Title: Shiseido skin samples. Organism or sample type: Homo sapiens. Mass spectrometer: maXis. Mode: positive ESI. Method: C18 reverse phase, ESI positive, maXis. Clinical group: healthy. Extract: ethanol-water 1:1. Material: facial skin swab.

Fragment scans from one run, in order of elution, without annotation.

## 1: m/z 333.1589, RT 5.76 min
strong (>30%): 253.213
medium (5-30%): 254.215 267.909
weak (<5%): 241.941 331.198

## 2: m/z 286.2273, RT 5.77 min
strong (>30%): 104.070
medium (5-30%): 223.202 268.225 276.899 284.292
weak (<5%): 184.117

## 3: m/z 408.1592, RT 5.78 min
strong (>30%): 243.167 349.139 367.148 368.138 385.159 386.155
medium (5-30%): 95.048 99.117 157.092 191.035 223.141 225.150 261.180 369.146 383.121 398.143 401.124 406.221

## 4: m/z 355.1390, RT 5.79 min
strong (>30%): 142.937 144.888 174.099 291.136 311.127 328.223
medium (5-30%): 112.967 254.245 283.025 293.210 318.903 331.297 349.010 353.219 353.310

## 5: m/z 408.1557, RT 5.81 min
strong (>30%): 81.031 205.915 249.143 303.165 305.200 322.166 367.149 368.151 385.168
medium (5-30%): 225.154 261.141 354.121 366.287 366.764 367.183 392.803 406.178 406.262

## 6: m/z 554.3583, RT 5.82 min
strong (>30%): 104.079 176.138 189.111 210.901 227.084 236.976 247.933 281.893 326.858 367.221 433.155 437.306 491.133 497.335 521.819 529.228 537.398 551.899

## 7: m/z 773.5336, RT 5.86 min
strong (>30%): 117.091 175.132 233.177 291.217
medium (5-30%): 116.075 160.131 187.105 193.159 205.033 265.167 281.088 289.214 299.143 307.216 333.215 349.255 367.266 518.268

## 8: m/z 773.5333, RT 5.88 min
strong (>30%): 117.090 175.131 233.171 548.767 609.550
medium (5-30%): 89.057 99.095 115.072 164.107 349.259 357.134 359.296 399.178 405.275 470.663 483.363 527.225 722.032

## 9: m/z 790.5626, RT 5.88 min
strong (>30%): 117.091 159.136 175.101 283.201 309.280 358.174 409.825 411.078 545.754 619.145 623.721 646.750 655.324 698.418 715.744 719.548 786.579 788.155

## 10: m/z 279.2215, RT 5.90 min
strong (>30%): 81.070 95.084 109.101 123.117 173.134 209.151 261.223
medium (5-30%): 121.094 135.121 137.131 149.132 151.146 163.112 191.144 195.140 223.167 243.208 262.228

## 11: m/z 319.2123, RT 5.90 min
strong (>30%): 223.930 232.939 241.934 260.919 269.917 279.866 301.215 302.225
medium (5-30%): 205.917 235.087 236.255 246.783 261.030 273.185 299.322 299.899 300.922

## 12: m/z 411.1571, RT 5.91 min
strong (>30%): 225.153 243.161 287.189 331.215 393.162
medium (5-30%): 223.142 240.981 241.144 255.236 257.143 261.167 298.268 305.207 329.153 332.219 349.228 351.164 389.991

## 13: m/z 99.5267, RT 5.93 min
strong (>30%): 79.014

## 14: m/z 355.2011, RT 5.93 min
strong (>30%): 107.069
medium (5-30%): 108.071 187.027 275.256 296.295
weak (<5%): 89.061 205.035 335.187

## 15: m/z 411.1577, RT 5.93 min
strong (>30%): 261.174 331.214 393.159
medium (5-30%): 98.975 223.137 225.152 243.162 259.154 262.177 279.182 287.189 289.191 305.202 306.201 329.205 332.231 349.222 394.166

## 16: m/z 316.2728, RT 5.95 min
strong (>30%): 106.085 255.231
medium (5-30%): 88.073 107.089 137.093 244.141 256.242 263.231 268.885 291.099 298.270 299.157 299.281 314.280

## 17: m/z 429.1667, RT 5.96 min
strong (>30%): 411.171
medium (5-30%): 225.152 243.164 261.173 323.208 324.322 331.214 349.226 393.157 412.179 413.173 427.146
weak (<5%): 241.150 287.197 323.313 332.220 419.652

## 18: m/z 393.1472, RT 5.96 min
strong (>30%): 261.171 267.219 297.241 313.207 331.209 377.204
medium (5-30%): 137.998 223.138 225.150 279.179 287.183 297.290 305.196 331.372 332.039 332.214 333.215 349.235

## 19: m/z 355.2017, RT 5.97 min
strong (>30%): 107.069
medium (5-30%): 89.058 187.025 275.256

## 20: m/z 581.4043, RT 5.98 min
strong (>30%): 99.079 157.121 215.163
medium (5-30%): 99.098 103.074 115.074 117.092 124.080 142.136 157.151 158.123 175.132 233.175 247.094 291.208 331.244 357.223 558.377

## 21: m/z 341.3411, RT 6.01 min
strong (>30%): 296.293
medium (5-30%): 211.127 239.227 297.291 323.201 339.330
weak (<5%): 86.096 176.934 246.245 257.076 262.268 304.199 309.155

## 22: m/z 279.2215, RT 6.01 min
strong (>30%): 81.069 95.086 135.113 137.129 151.151 203.916 223.169 262.220 277.172
medium (5-30%): 183.057

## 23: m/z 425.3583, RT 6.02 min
strong (>30%): 322.310
medium (5-30%): 323.314

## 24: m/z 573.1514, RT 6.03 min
strong (>30%): 117.088 147.102 288.191 309.115 365.210 375.242 383.244 385.226 399.235 426.221 431.283 453.299 503.252 505.167 522.731 532.787 565.827 571.391

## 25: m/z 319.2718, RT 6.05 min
strong (>30%): 89.059 133.084 151.096
medium (5-30%): 203.918 214.225 221.045 258.160 273.099 317.204

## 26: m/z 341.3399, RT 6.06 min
strong (>30%): 163.075 296.294
medium (5-30%): 105.033
weak (<5%): 163.135

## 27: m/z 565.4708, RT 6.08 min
strong (>30%): 294.242
medium (5-30%): 103.075 175.110 267.116 287.226 295.243 331.189 385.299 421.255 455.191 563.371 563.868
weak (<5%): 312.250 341.268 396.213 397.274 408.238 563.304

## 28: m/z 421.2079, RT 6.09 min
strong (>30%): 341.267
medium (5-30%): 342.270

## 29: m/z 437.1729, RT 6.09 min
strong (>30%): 225.153 233.183 241.148 243.161 245.155 261.170 262.173 287.190 305.207 307.150 331.214 341.259 342.271 357.232 375.240 419.189 421.211 435.271

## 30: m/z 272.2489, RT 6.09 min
strong (>30%): 193.920 254.201 270.310
medium (5-30%): 142.127 253.218 255.238 256.048 256.240 256.313

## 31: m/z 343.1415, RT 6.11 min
strong (>30%): 105.032 163.073 296.294 341.354
medium (5-30%): 105.049 106.033 164.073 203.146 296.329 297.300 324.271 327.188
weak (<5%): 320.144

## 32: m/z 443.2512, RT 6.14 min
strong (>30%): 363.310
medium (5-30%): 89.059 133.087 177.114 195.122 364.314

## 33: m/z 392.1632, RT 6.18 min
strong (>30%): 190.955 367.889 369.159 387.170 388.173
medium (5-30%): 154.929 172.939 190.985 198.934 239.143 271.184 275.083 286.184 289.160 326.913 344.876 371.202 385.913

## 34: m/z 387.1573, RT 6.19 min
strong (>30%): 369.161
medium (5-30%): 97.099 136.920 172.941 173.953 190.952 208.963 266.163 313.185 319.113 325.256 326.870 333.138 351.154 367.140 368.863 370.167 376.693

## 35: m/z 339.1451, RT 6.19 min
strong (>30%): 135.111 238.925 273.122 280.870 296.288 302.894 310.902 314.148 321.143 328.678 329.236 337.096 337.224
medium (5-30%): 142.936 219.051

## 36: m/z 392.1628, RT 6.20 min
strong (>30%): 185.089 208.961 369.160 370.164 375.297 379.201 387.172 389.181
medium (5-30%): 136.918 228.911 284.842 318.088 326.867 328.191 337.207 344.875 355.151 372.168

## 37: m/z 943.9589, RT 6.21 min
strong (>30%): 375.026 525.233 526.244 531.254 532.250
medium (5-30%): 223.140 233.077 269.174 445.281 501.260 649.336 697.154 816.789 828.593 842.433 871.099 881.170 902.748

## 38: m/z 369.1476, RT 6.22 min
strong (>30%): 88.073 172.942 190.954 192.948 212.991 213.158 251.118 289.195 322.310 327.952 349.716 365.131 367.326 367.377

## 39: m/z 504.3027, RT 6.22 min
strong (>30%): 407.334 424.364
medium (5-30%): 89.065 113.135 133.084 144.977 147.082 205.915 210.113 313.113 319.384 333.205 368.870 408.350 425.366 447.882 450.232 499.005

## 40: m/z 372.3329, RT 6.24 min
strong (>30%): 283.262
medium (5-30%): 284.264

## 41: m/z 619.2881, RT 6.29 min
strong (>30%): 499.360
medium (5-30%): 183.091 237.065 239.084 265.106 274.945 287.142 319.219 355.159 375.318 456.331 487.301 500.363 539.352 540.360 616.303 617.298 617.360

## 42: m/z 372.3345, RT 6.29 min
strong (>30%): 283.261
medium (5-30%): 102.052 231.110 247.962 260.995 263.079 268.260 281.245 281.896 284.270 285.271 293.039 351.199 367.149 370.179
weak (<5%): 227.044

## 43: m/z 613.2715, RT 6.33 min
strong (>30%): 233.069 489.311 533.338 534.344
medium (5-30%): 189.042 207.054 243.163 251.079 277.092 303.113 313.206 331.213 357.239 375.243 401.253 402.255 419.269 445.289

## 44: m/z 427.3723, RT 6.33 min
strong (>30%): 324.325
medium (5-30%): 309.273 325.327

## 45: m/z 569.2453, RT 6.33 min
strong (>30%): 357.234 566.775 567.213
medium (5-30%): 103.073 195.137 296.920 322.342 359.221 370.848 411.172 421.801 445.172 485.279 488.337 489.324 539.011 551.054 567.331

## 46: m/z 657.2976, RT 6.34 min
strong (>30%): 561.396 562.402
medium (5-30%): 233.067 277.094 321.112 445.282 533.330 577.368 578.364
weak (<5%): 348.145 489.311

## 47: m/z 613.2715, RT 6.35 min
strong (>30%): 175.040 225.155 233.069 251.080 274.849 363.796 428.844 445.274 468.775 533.335
medium (5-30%): 102.065 189.054 246.071 262.178 290.892 366.299 397.825 490.312

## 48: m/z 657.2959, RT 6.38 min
strong (>30%): 561.399
medium (5-30%): 124.078 189.051 207.048 233.065 419.277 489.309 533.350 562.398 563.414 577.360 579.418 595.138
weak (<5%): 177.046 222.146 445.278 653.958 655.015

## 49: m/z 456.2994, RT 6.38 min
strong (>30%): 101.095 117.092 175.130 195.145 233.172 291.211 386.309
medium (5-30%): 99.079 119.093 147.092 147.116 173.111 191.139 215.160 284.871 315.168 370.655 448.307

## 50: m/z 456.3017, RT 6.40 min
strong (>30%): 81.030 175.136 184.085 233.170 291.213 311.870 313.196 329.891 371.240
medium (5-30%): 186.126 247.078 261.944 325.229 329.191 387.229 433.187 447.332 448.286

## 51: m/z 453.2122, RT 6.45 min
strong (>30%): 202.956 211.950 213.119 233.176 245.009 271.171 299.911 321.195 352.184 358.354 371.247 389.191 397.173 412.222 414.866 416.217 423.280 427.813

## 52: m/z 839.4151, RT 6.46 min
strong (>30%): 131.106 277.086 283.169 284.321 309.281 321.121 390.850 431.005 627.646 679.693 738.528 749.924 752.673 759.548 773.262 788.598 837.299 837.840

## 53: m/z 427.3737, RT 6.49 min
strong (>30%): 324.326
medium (5-30%): 325.329

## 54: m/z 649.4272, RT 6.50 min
strong (>30%): 346.270 347.282 351.860 352.862 533.582
medium (5-30%): 187.100 277.073 309.283 331.216 340.207 349.191 364.259 396.219 415.296 515.195 523.239 583.208 645.046

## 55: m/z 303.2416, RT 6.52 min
strong (>30%): 211.205 285.241 286.242
medium (5-30%): 95.077 97.099 109.097 110.105 117.095 137.133 143.139 212.208 229.212 251.134 271.916 283.160 285.181 287.241 301.172

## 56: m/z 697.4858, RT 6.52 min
strong (>30%): 157.122 215.163 233.174
medium (5-30%): 99.079 101.093 115.077 117.089 175.133 177.111 216.169 273.203 291.213 309.228 349.279 422.264 426.311 656.072 695.485

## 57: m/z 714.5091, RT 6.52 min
strong (>30%): 157.123 697.501
medium (5-30%): 97.063 100.082 129.079 158.125 161.135 178.115 214.120 215.168 361.241 419.206 436.778 463.242 465.759 471.219 692.782 696.399

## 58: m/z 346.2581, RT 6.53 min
strong (>30%): 219.174 269.905 288.909 308.889 324.186 327.276 342.973

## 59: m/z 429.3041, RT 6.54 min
strong (>30%): 324.324 325.332
medium (5-30%): 113.128 261.123 263.237 326.346 333.177 341.216 358.214 369.148 388.338 403.236 411.260 413.192 422.017 427.214 427.308 427.390

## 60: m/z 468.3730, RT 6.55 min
strong (>30%): 133.085 283.179 284.179
medium (5-30%): 173.130 177.113 184.072 195.124 223.067 237.113 261.087 285.189 395.190 408.821 429.851 451.365 452.369 457.266 465.296

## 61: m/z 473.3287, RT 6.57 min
strong (>30%): 117.091 175.131
medium (5-30%): 118.090 119.089 137.104 175.095 204.146 209.147 245.137 272.097 291.895 312.125 315.219 340.195 373.371 410.098 419.239 454.243

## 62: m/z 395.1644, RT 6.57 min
strong (>30%): 271.191 287.192 289.208 315.221
medium (5-30%): 109.096 195.120 253.194 291.237 296.122 297.220 298.880 303.070 307.214 316.217 333.231 352.258 377.166 377.212

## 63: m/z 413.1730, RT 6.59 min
strong (>30%): 315.218 395.178
medium (5-30%): 271.196 287.196 289.204 297.207 307.214 314.209 316.218 333.229 334.237 361.084 377.170 378.165 379.165 395.302 396.188 397.171

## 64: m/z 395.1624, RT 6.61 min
strong (>30%): 103.005 270.180 271.195 287.202 289.205 290.206 290.839 297.209 307.218 315.220 316.221 333.230 377.167 378.164
medium (5-30%): 209.057 366.046 377.300 379.301

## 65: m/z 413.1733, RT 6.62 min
strong (>30%): 315.219 333.229 395.179
medium (5-30%): 253.177 262.231 271.198 289.153 289.207 297.210 331.210 377.165 379.177 389.385 395.420 396.173 396.274 397.172 411.384

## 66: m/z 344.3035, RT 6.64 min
strong (>30%): 106.085 283.260
medium (5-30%): 88.078 89.079 177.104 245.149 247.048 255.870 261.174 284.268 288.192 307.965 326.317 342.276

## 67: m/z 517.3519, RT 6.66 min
strong (>30%): 133.088 170.200 171.009 201.137 266.170 321.922 457.323 470.244 498.486 501.157 501.365 507.493 515.343
medium (5-30%): 263.916 320.911 491.281 496.289 498.815

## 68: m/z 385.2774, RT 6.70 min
strong (>30%): 161.093 189.108 202.965 217.138 243.156 257.113 269.197 325.325 329.052 340.199 347.850 362.251 365.184 367.172 383.187 383.294 383.408 383.425

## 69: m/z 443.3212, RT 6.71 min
strong (>30%): 213.081 236.080 253.141 259.031 264.969 315.086 315.151 343.156 345.193 356.836 368.254 383.187 384.185 390.178 402.199 413.228 415.299 441.206

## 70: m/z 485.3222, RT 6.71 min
strong (>30%): 121.101 159.078 175.132 217.193 233.168 310.918 313.201 336.375 361.736 381.863 386.246 409.220 438.013 447.295 465.318 468.353 470.319 482.818

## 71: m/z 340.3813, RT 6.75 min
strong (>30%): 93.068 135.120 137.137 163.111 198.222 200.234 203.172 248.140 296.323 299.131 300.287 319.258 322.271 325.206 338.111
medium (5-30%): 280.263 311.744

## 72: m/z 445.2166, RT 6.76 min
strong (>30%): 443.331
medium (5-30%): 223.137 231.124 259.024 265.236 272.193 275.160 312.182 323.275 338.246 374.265 407.441 440.987 442.960 442.987 443.189
weak (<5%): 409.861 430.216

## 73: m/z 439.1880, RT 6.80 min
strong (>30%): 271.194 289.201 359.248 421.195
medium (5-30%): 251.165 253.183 269.179 290.210 295.202 299.341 315.221 334.227 339.225 341.230 360.253 422.190 423.197 436.760

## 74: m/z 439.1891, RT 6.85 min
strong (>30%): 271.191 359.244 421.192
medium (5-30%): 99.104 220.939 272.125 297.217 305.116 315.226 341.224 352.062 360.258 361.292 381.173 397.821 422.199 430.722 437.335
